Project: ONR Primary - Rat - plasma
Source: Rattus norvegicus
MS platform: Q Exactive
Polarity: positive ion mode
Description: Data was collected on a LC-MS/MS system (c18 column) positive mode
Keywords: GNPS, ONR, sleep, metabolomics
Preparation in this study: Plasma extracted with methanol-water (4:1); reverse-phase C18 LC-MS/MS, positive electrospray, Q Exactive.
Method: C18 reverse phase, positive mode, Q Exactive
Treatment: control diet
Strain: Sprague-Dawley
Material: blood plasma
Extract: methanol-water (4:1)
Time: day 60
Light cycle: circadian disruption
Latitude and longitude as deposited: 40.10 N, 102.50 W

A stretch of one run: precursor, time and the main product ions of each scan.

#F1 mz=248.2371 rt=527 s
{{64.947, 571};{124.087, 1466};{248.237, 9999}}

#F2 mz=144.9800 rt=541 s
{{62.930, 1882};{103.956, 1022};{121.966, 9999};{144.982, 308}}

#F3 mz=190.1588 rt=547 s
{{148.087, 159};{149.024, 1535};{149.082, 159};{190.159, 9999}}

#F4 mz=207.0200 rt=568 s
{{115.964, 9999};{116.972, 382};{133.975, 3823};{156.990, 301};{165.992, 398};{184.001, 1307}}

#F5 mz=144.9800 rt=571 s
{{62.929, 1920};{103.956, 1024};{121.966, 9999}}

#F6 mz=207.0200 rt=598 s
{{115.964, 9999};{133.974, 4414};{156.991, 371};{165.991, 986};{184.001, 1861}}

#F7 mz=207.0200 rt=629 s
{{115.964, 9999};{116.972, 684};{133.975, 3747};{184.002, 1140}}

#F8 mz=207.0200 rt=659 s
{{115.964, 9999};{116.972, 358};{133.975, 3652};{156.991, 312};{165.991, 757};{184.002, 1232}}

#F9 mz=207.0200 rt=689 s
{{115.964, 9999};{116.972, 387};{133.975, 3906};{165.991, 355};{184.001, 1099}}

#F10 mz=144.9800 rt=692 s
{{62.929, 2236};{103.956, 1148};{121.966, 9999}}

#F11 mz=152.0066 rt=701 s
{{78.999, 658};{88.004, 9999};{89.002, 1193};{97.010, 6762};{98.007, 705};{100.014, 936};{115.964, 2342};{133.975, 1189}}

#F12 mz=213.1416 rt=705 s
{{88.076, 248};{90.903, 801};{129.048, 2834};{131.027, 331};{131.930, 3088};{145.043, 4047};{149.940, 7944};{167.951, 414};{170.191, 337};{172.956, 397};{179.100, 770};{195.131, 2159};{197.110, 948};{213.142, 9999}}

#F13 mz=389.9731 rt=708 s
{{52.902, 560};{69.026, 714};{90.976, 3525};{132.003, 7592};{146.019, 4799};{218.956, 875};{251.204, 714};{251.993, 1078};{253.025, 1236};{258.014, 774};{273.963, 5195};{279.004, 4157};{281.940, 707};{287.979, 855};{291.973, 9999};{301.992, 5829};{304.980, 1660};{321.984, 1531};{345.983, 6645};{377.974, 808};{389.974, 3332}}

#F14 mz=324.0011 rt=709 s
{{53.900, 403};{79.089, 469};{79.109, 497};{104.958, 450};{106.134, 447};{158.959, 1198};{181.951, 818};{196.938, 906};{196.998, 1117};{198.953, 2435};{212.970, 673};{214.181, 496};{239.009, 1240};{264.988, 9999};{278.848, 1022};{282.999, 958};{324.002, 2668}}

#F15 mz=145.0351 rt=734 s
{{62.929, 724};{84.960, 823};{97.008, 1031};{103.956, 337};{121.966, 3835};{122.019, 9999}}
